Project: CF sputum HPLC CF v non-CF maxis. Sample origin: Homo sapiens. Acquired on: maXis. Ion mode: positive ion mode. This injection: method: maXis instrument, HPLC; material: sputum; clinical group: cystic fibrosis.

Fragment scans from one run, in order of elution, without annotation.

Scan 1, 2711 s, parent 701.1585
137.0013 5
158.9655 4
184.0734 27
211.0197 47
212.0194 13
226.9523 22
285.0395 14
339.2890 8
359.0571 5
362.9267 9
430.9152 4
433.0753 4
467.1027 31
468.1021 19
469.1011 9
541.1196 20
542.1230 9
543.1176 7
615.1422 4
616.1404 6
633.1507 100
634.1509 50
635.1505 37
636.1456 17
637.1539 4
655.1321 29
656.1340 20
657.1337 11

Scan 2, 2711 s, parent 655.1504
137.0009 16
211.0205 100
212.0182 29
213.0127 13
223.0585 9
226.9538 9
252.0558 6
285.0385 27
286.0413 10
287.0310 11
355.0658 11
359.0536 23
360.0603 6
371.0978 13
393.0819 16
394.0806 10
429.0772 6
433.0683 8
467.1033 75
468.1050 55
469.1060 19
507.0931 6
541.1202 67
542.1243 26
543.1232 12
544.1169 11
615.1364 10
618.1394 7

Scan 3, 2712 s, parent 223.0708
118.9941 10
133.0117 14
138.0100 9
151.0227 16
152.9860 9
153.0076 7
162.9719 7
163.0615 8
169.0343 12
171.0213 9
173.0291 9
176.9899 11
178.9676 11
179.9646 11
180.9813 9
189.0275 18
191.0008 97
191.9998 36
193.0027 7
196.9754 22
198.9976 8
207.0340 40
208.0321 11
209.0125 100
210.0138 29
211.0030 15
211.9996 9
214.9844 24

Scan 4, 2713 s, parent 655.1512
136.9985 6
183.1014 6
211.0200 87
212.0209 16
213.0222 9
226.9494 8
285.0388 41
286.0368 17
287.0410 8
317.1987 6
355.0657 9
356.0845 8
359.0599 17
359.1017 8
371.1065 8
393.0803 12
394.0868 10
433.0756 15
467.1015 100
468.1044 31
469.0981 18
470.0994 7
541.1193 31
542.1246 33
543.1182 13
545.1157 12
615.1436 21
616.1401 16

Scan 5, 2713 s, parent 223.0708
90.0899 9
117.0212 9
118.9961 10
122.9706 8
133.0123 24
137.9797 8
150.0519 10
151.0264 14
152.0236 7
160.1878 10
162.9701 8
169.0320 14
171.0161 7
176.9926 7
178.9678 21
180.9773 8
181.0063 7
189.0234 18
191.0021 86
192.0026 20
192.9995 18
196.9740 13
197.0057 8
198.0649 9
207.0327 48
209.0115 100
210.0152 23
210.0483 10

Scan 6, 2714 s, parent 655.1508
137.0015 22
181.0809 6
211.0199 100
211.2107 6
212.0168 24
213.0146 10
226.9528 14
285.0362 51
286.0419 8
287.0340 16
355.0656 6
359.0567 12
393.0872 11
433.0744 16
434.0706 7
467.1011 90
468.1042 33
469.0967 33
470.0976 9
471.0988 9
508.0924 8
541.1257 20
542.1232 22
543.1191 19
544.1169 7
615.1368 10
616.1379 7
652.1149 6

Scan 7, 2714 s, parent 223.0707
119.9978 7
122.9902 7
146.9409 9
151.0265 19
153.0093 9
164.9918 7
165.0409 7
169.0344 7
171.7993 7
173.0105 9
182.9570 8
188.9795 10
189.0171 14
190.0198 8
191.0010 92
191.0736 9
192.0019 29
193.0005 11
196.9786 8
200.9794 7
206.9876 8
207.0309 44
207.1363 9
208.0305 20
209.0126 100
210.0111 35
211.0104 16
214.9850 8

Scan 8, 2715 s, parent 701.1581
184.0729 32
211.0192 39
212.0226 6
213.0150 4
226.9519 32
285.0377 16
294.9351 5
339.2859 7
362.9272 10
393.0828 7
433.0758 5
467.0996 23
468.1004 9
469.1001 8
541.1205 23
542.1226 11
543.1160 8
544.1224 5
615.1385 8
617.1320 4
633.1506 100
634.1481 57
635.1475 44
636.1493 18
637.1493 6
655.1279 25
656.1315 19
657.1314 10

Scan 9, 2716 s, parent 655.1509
137.0004 37
158.9647 6
211.0184 90
212.0173 15
226.9482 9
244.9318 6
285.0368 39
286.0397 23
287.0387 10
315.2366 6
355.0688 9
359.0531 17
371.1005 6
393.0742 18
394.1092 7
401.9272 6
433.0756 10
467.1004 100
468.1008 45
469.0991 33
507.1545 6
541.1178 31
542.1226 29
543.1261 16
544.1134 10
615.1382 13
616.1270 8
653.1331 6

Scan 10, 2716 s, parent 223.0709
115.0059 5
119.0013 5
137.0072 6
145.9712 6
149.0401 8
151.0242 14
162.9724 5
165.0371 9
169.0372 6
175.9767 10
178.9589 7
180.9779 12
189.0234 11
190.0197 6
191.0008 70
191.9986 20
192.9945 8
193.9810 6
195.9965 6
196.9746 12
197.0137 6
197.1449 8
207.0329 20
208.0335 7
209.0107 100
210.0135 14
212.0058 7
217.9816 6

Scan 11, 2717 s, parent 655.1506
137.0019 12
137.1122 7
211.0189 100
211.0722 7
212.0185 18
213.0193 12
275.1716 6
285.0365 31
298.8375 6
355.0712 25
359.0544 19
371.0913 8
393.0816 11
394.0864 8
433.0748 16
434.0722 14
446.1125 7
467.1009 91
468.1000 39
469.1001 31
541.1235 42
542.1233 24
543.1118 31
615.1419 10
616.1234 7
617.1431 7
618.1278 8
653.1490 6

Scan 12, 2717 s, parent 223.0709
52.9260 5
118.9977 7
133.0126 11
135.0758 4
151.0251 6
152.0233 4
162.9763 6
164.9939 5
167.0547 4
169.0314 6
178.9631 7
182.9586 4
189.0225 6
191.0017 48
192.0002 6
192.9990 9
193.0603 5
193.9857 4
194.9572 5
194.9920 6
198.9890 7
207.0322 17
209.0107 100
210.0134 13
210.9876 9
211.0098 14
212.9654 5
214.9840 4

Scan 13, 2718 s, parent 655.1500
90.9295 6
137.0026 9
195.0238 5
211.0198 100
212.0210 12
213.0167 5
223.0824 5
226.9497 7
231.0250 5
239.0891 6
285.0394 27
286.0413 20
287.0318 15
355.0679 7
359.0558 18
360.0554 28
361.0491 7
429.0992 6
433.0762 21
467.1015 63
468.1049 33
469.1024 36
541.1168 42
542.1207 33
543.1202 12
615.1426 13
616.1388 6
617.1392 7

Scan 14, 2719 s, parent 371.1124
133.0134 7
149.0463 14
150.0445 5
154.0204 7
167.0640 7
169.0328 13
225.0382 8
227.0264 7
250.9650 6
265.0192 7
266.9970 51
268.9785 27
269.9830 14
270.9792 7
279.9777 7
281.0508 18
283.0301 12
283.2665 4
285.0098 100
286.0058 23
287.0060 10
299.0612 46
300.0657 11
301.0752 14
303.0280 6
339.0341 5
368.4061 7

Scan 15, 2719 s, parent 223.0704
96.9876 5
99.9944 6
105.0711 6
133.0123 9
147.0446 7
152.0261 5
155.0147 5
164.9844 8
169.0381 14
175.9729 5
176.9894 4
182.9989 5
189.9870 6
191.0012 57
192.0024 10
192.9937 5
194.9960 10
196.9781 12
197.0112 6
198.9938 5
207.0327 21
208.0314 12
209.0115 100
210.0136 21
211.0056 9
211.9975 6
213.0089 5
214.9885 9

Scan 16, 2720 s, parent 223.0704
118.9977 6
133.0135 13
137.0073 10
151.0236 8
152.8185 9
162.9696 10
164.9857 13
169.0340 11
178.9643 10
189.0179 7
191.0010 88
192.0022 27
192.9761 8
193.0048 8
194.9940 13
196.9743 17
198.9949 7
206.9911 8
207.0307 41
208.0332 11
209.0107 100
210.0104 34
211.0104 17
212.0174 8
214.9950 9

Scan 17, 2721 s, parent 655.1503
73.9718 7
137.0013 28
211.0194 100
212.0193 17
226.9498 9
242.9259 12
261.7772 7
285.0391 51
286.0381 12
299.0586 7
355.0668 15
359.0500 19
393.0842 10
394.0757 7
433.0789 18
434.0795 11
467.1014 76
468.0210 6
468.1016 53
469.1009 39
470.0929 15
541.1160 59
542.1243 24
543.1203 21
544.1163 12
615.1368 15
616.1387 10
617.1398 9

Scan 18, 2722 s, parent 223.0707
95.0568 6
133.0117 18
135.0294 10
145.9760 7
149.0473 6
151.0203 7
152.0256 12
164.9846 7
169.0346 14
170.0550 6
172.0155 7
175.9816 6
178.9745 11
181.9861 6
191.0012 64
192.0006 22
192.9994 12
196.9729 10
198.9579 6
198.9887 7
207.0316 26
208.0366 10
209.0116 100
209.9198 6
210.0101 16
211.0078 8
214.9861 11
216.9729 7

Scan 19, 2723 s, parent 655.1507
137.0016 15
211.0201 90
212.0197 15
213.0181 15
226.9497 10
281.0465 7
285.0388 23
286.0355 17
287.0345 9
355.0691 10
359.0613 23
393.0799 15
433.0752 16
462.4044 7
467.1038 100
468.1034 34
469.1007 29
470.1042 12
541.1229 37
542.1172 35
543.1288 14
544.1035 7
545.1116 7
615.1403 17
616.1358 8
618.1380 6
619.1377 8
653.4216 7

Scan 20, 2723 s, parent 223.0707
71.9073 6
86.0599 6
115.0029 5
133.0100 5
134.9903 5
149.0403 6
151.0209 5
155.0238 6
159.0247 5
162.9704 9
163.0639 6
164.9454 5
164.9868 6
169.0350 10
170.0268 5
171.0155 5
178.9617 5
191.0007 56
191.0655 6
192.0024 20
196.9723 8
198.9887 6
207.0341 21
209.0134 100
209.0983 5
210.0131 20
211.0052 8
213.0041 5

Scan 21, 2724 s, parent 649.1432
106.9525 12
167.0152 9
172.0161 9
174.9369 10
175.1330 8
226.9561 20
227.9619 6
242.9312 20
266.9760 8
341.1870 8
368.4182 8
385.3025 7
464.2368 8
645.4835 7
647.2324 6
647.3454 7
647.4705 100

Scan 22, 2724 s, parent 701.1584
137.0019 8
184.0733 45
211.0195 46
212.0213 9
226.9518 30
285.0395 12
286.0371 7
337.2759 5
339.2925 8
359.0551 7
362.9279 9
393.0869 7
467.1026 31
468.1038 12
469.0999 9
470.1007 8
541.1219 18
542.1208 7
543.1210 7
615.1426 7
616.1416 6
633.1517 100
634.1512 56
635.1487 38
636.1522 13
655.1341 31
656.1362 15
657.1312 11

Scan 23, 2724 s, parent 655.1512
137.0024 32
139.0021 9
158.9631 13
211.0208 100
212.0200 15
213.0183 14
226.9493 16
265.9538 13
285.0391 25
286.0390 20
355.0731 24
356.0639 11
359.0593 18
371.1022 19
393.0853 23
433.0846 14
434.0675 13
467.1043 94
468.1014 31
469.0953 30
470.0963 23
541.1200 69
542.1215 46
544.1229 20
615.1357 17
617.1401 14
618.1454 10
652.1302 10

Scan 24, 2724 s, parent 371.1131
111.0790 9
133.0176 8
136.8239 10
147.0730 8
149.0446 32
167.0556 28
169.0331 8
225.0412 8
229.2761 8
265.0165 16
265.2151 9
266.0186 8
266.9987 36
268.0043 9
268.2607 9
268.9790 22
269.9868 8
270.9728 9
278.9758 9
281.0476 26
283.0257 12
283.2658 17
285.0086 100
286.0114 19
287.0084 12
299.0623 33
300.0625 13
304.0234 12

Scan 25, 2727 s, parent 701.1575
136.9994 9
158.9644 13
184.0740 56
185.0786 6
211.0192 56
212.0216 10
226.9516 61
227.9535 7
285.0388 19
286.0393 7
294.9366 8
337.2724 8
339.2901 23
340.2932 8
362.9268 22
467.1008 47
468.1042 17
469.0952 12
541.1200 22
542.1207 16
633.1503 100
634.1522 55
635.1493 47
636.1421 13
655.1322 36
656.1344 27
657.1270 6
658.1377 8

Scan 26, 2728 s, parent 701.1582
137.0017 8
158.9633 14
184.0739 65
211.0203 41
212.0217 11
226.9516 93
227.9570 8
285.0359 14
294.9379 8
337.2722 7
339.2856 17
362.9301 37
364.2705 8
430.9146 10
467.1006 25
468.1022 23
469.0981 10
541.1222 20
542.1261 9
544.1198 7
615.1346 8
633.1475 100
634.1541 41
635.1488 29
636.1552 18
655.1312 27
656.1345 23
657.1336 8

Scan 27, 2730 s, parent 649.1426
106.9513 7
139.0114 6
158.9644 6
226.9533 17
229.0291 6
242.9225 39
243.9345 7
250.1183 7
256.2648 7
261.1477 8
264.2621 6
284.2521 7
296.9436 6
311.2998 6
365.2535 6
369.2082 7
378.8949 12
445.2818 7
466.2432 6
563.1120 6
625.1981 7
647.1656 5
647.3879 8
647.4757 100

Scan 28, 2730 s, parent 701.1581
158.9626 13
184.0749 71
211.0200 30
226.9520 100
279.2687 5
285.0386 8
294.9406 9
337.2724 5
339.2915 14
340.2893 6
362.9244 25
364.2613 10
430.9161 9
467.1028 20
468.1021 5
469.0979 6
541.1209 8
542.1174 8
543.1213 4
561.5172 5
633.1478 34
634.1498 30
635.1547 22
636.1458 6
637.1324 5
655.1383 18
656.1234 5
658.1152 5

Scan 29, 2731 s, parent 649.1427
106.9482 6
109.1013 6
158.9610 11
174.9433 6
175.9361 7
182.0804 7
226.9505 8
242.9265 11
283.2574 6
287.9613 7
313.1194 6
362.9249 7
386.2118 7
436.3699 6
578.4151 6
646.1676 4
647.1780 6
647.2264 4
647.2970 6
647.4680 100

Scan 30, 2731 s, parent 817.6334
146.9796 29
158.9631 66
161.1301 29
164.0113 29
177.1248 31
182.1233 29
184.0759 58
226.9520 100
265.9696 26
270.9698 31
301.1310 29
310.9140 29
326.1994 32
331.2168 29
362.9268 46
363.3296 38
430.9151 42
451.1982 20
498.9038 23
515.3956 31
548.3044 32
566.8877 23
587.1790 32
637.5527 25
656.1589 31
757.5143 22

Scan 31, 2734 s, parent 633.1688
158.9657 16
226.9515 100
227.9572 4
294.9374 3
362.9278 5
430.9127 3
631.1870 3

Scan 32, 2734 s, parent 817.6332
146.9850 28
158.9657 25
184.0728 63
226.9501 100
227.9530 29
245.9761 28
265.9711 29
270.9766 37
294.9451 26
315.2306 29
316.2374 29
362.9236 65
362.9778 29
378.8941 29
394.3107 38
399.2407 29
401.9509 29
420.2709 28
429.1782 28
430.9156 46
456.2143 32
481.2197 35
498.9096 34
547.2868 29
548.3138 28
566.9286 35
697.5125 32
746.5773 21

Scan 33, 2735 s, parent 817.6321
125.1318 21
146.9871 21
158.9849 21
184.0732 40
226.9502 100
244.9234 22
334.2019 19
362.9275 29
362.9628 20
381.3013 20
399.2452 19
430.9196 85
443.2460 23
446.5336 24
450.5421 23
451.2054 15
546.3406 24
547.2983 28
557.8696 22
627.5588 19
746.5142 22
747.5057 14
757.5061 17
761.5529 26

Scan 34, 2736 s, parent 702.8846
95.0514 3
158.9654 16
184.0742 84
185.0752 7
226.9526 100
227.9535 8
279.2733 4
294.9402 13
337.0976 5
337.2713 11
338.2820 6
339.2887 16
340.2921 8
341.2945 3
362.9267 32
364.2649 8
393.0565 4
430.9154 9
431.9250 3
467.1019 5
541.1368 4
567.0734 4
633.1553 8
634.1554 11
635.1459 3
636.1578 4
637.1523 4
657.1251 4

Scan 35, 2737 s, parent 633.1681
158.9638 14
226.9510 100
227.9527 8
294.9360 6
362.9245 9
430.9211 4
631.1679 5

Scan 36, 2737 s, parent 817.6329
138.8991 24
174.9383 22
184.0758 48
226.9509 100
227.9714 28
251.1635 28
276.2383 23
301.1762 26
333.2610 24
335.1910 27
350.2471 27
363.9442 33
399.2429 19
406.9486 23
430.9055 29
437.1762 17
451.2071 21
465.2911 24
498.8889 29
502.8746 21
566.9033 28
677.4697 22
747.5284 21
750.6218 17
813.6377 22

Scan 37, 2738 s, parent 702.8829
123.1147 4
158.9660 12
184.0745 45
185.0789 6
211.0161 5
226.9520 100
227.9548 7
294.9429 8
311.2580 5
337.2729 10
339.2920 12
340.2903 4
362.9272 21
363.9312 3
364.9272 4
430.9099 4
467.1018 4
633.1530 3

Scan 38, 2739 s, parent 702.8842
148.8924 3
158.9639 15
184.0734 67
185.0768 4
226.9517 100
227.9551 9
265.2568 4
266.2766 4
294.9389 13
337.2756 5
339.2888 13
340.2904 3
362.9261 19
364.2585 10
430.9109 8
541.1239 3
633.1533 6
634.1642 6
635.1528 3
656.1357 4

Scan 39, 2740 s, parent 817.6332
124.1196 22
158.9672 26
184.0737 46
185.0867 23
194.0922 18
226.9514 100
239.0779 19
258.9005 17
294.9417 53
294.9702 20
350.2468 19
362.9264 12
378.9015 19
392.2995 18
399.2566 18
408.2287 18
411.2187 25
430.9194 26
490.2278 19
498.9344 21
566.9006 17
611.5551 12
633.5074 17
746.4943 14
757.5082 15
761.5360 14
815.5004 21

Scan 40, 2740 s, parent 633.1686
90.9772 4
158.9643 22
226.9522 100
227.9576 4
294.9411 4
362.9260 15
624.5620 3
631.1870 3
631.4304 5

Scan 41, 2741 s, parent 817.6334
109.0973 21
146.9881 21
158.9633 14
184.0712 18
186.0807 22
226.9514 100
227.0358 23
270.9776 25
315.2225 16
362.9250 65
430.9182 29
441.3056 20
471.1330 25
487.3359 22
498.9035 16
546.2751 25
587.1700 20
595.0099 23
641.4438 22
746.5107 27
747.5107 14
748.5685 21
751.6030 18
757.5067 18
758.5062 16
762.5199 22
814.5570 17
815.5829 28

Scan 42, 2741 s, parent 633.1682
158.9641 29
226.9512 100
294.9395 8
362.9235 6
631.1725 3
631.4651 3

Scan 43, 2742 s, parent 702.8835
111.1154 3
117.0686 3
125.9738 3
149.1328 3
158.9650 17
159.9690 4
184.0743 70
185.0758 3
226.9517 100
227.9572 7
266.3105 3
294.9405 10
311.2564 4
321.1172 3
337.2751 21
339.2891 11
340.2946 4
362.9297 30
363.9331 4
364.2604 4
383.2173 4
430.9121 13
431.9273 3
559.5123 4
633.1475 3
634.1493 3
635.1418 5

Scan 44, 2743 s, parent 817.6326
158.9647 30
164.0124 16
165.0937 20
184.0724 46
226.9535 100
240.0657 16
265.9601 16
270.9689 21
287.1624 17
294.9340 11
307.3000 22
315.2285 17
316.1806 17
362.9310 23
378.1319 18
430.9169 37
476.1389 16
479.2675 18
498.8935 16
611.5541 11
633.5135 12
645.5538 16
746.5189 16
748.6716 19
751.3558 17
757.5229 20
758.5062 17
761.5646 16

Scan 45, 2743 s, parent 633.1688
158.9648 19
226.9522 100
227.9554 6
237.2279 3
362.9271 7
631.1848 5
631.4772 4

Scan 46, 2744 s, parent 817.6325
146.9820 20
158.9632 63
164.0082 20
184.0743 37
226.9497 100
270.9782 26
294.9445 21
362.9255 45
385.3214 23
406.9561 23
420.9105 23
435.7140 29
437.1877 23
451.1880 17
475.3363 27
498.8973 21
566.8758 21
613.3784 24
746.5255 36
747.5291 29
750.5762 29
761.5191 19
773.5494 23
813.6017 23
814.5123 20
815.2641 24

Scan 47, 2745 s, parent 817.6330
98.9239 40
120.9660 36
146.9790 36
158.9629 66
159.1804 36
164.0084 70
184.0697 79
207.1054 42
226.9535 100
242.9338 72
256.9626 36
294.9413 47
301.2107 36
323.1512 45
325.2238 47
383.2563 42
427.2528 36
430.9169 91
439.3616 38
451.1909 66
469.9515 38
478.3759 36
656.5571 38
746.5103 42
757.5068 43
757.5598 72
761.5388 55
763.4811 45

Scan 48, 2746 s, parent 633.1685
158.9636 14
226.9518 100
227.9533 4
294.9384 8
362.9323 8
363.9897 4
430.9069 4
631.1864 7
631.4507 4

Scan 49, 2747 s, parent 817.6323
87.9124 38
119.0820 38
184.0741 33
185.0788 35
203.0654 45
216.2306 36
226.9533 85
244.9234 42
273.1115 38
294.9314 69
316.1845 44
325.2061 42
362.9304 69
410.1552 24
430.9099 100
445.1189 36
451.1992 35
461.0341 40
474.9427 35
498.9003 35
566.8853 29
655.1520 36
678.6813 47
685.4572 36
746.5120 33
747.4954 25
748.5302 29
758.4851 38

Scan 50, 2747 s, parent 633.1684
158.9653 19
226.9525 100
227.9553 5
228.9574 4
294.9384 9
362.9345 4
631.1863 6

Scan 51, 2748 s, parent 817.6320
66.0745 33
106.9483 33
158.9670 24
164.0088 34
184.0724 53
226.9492 100
242.9310 36
251.2043 36
270.9897 33
296.9540 38
339.2872 40
365.0751 34
372.2170 34
430.9095 64
434.9261 36
437.2802 33
469.9124 36
498.8869 33
590.8850 36
746.5196 26
749.4823 36
757.4749 29
758.5333 28
759.5195 33
761.4658 33
762.5267 55
794.6542 38
814.5872 28
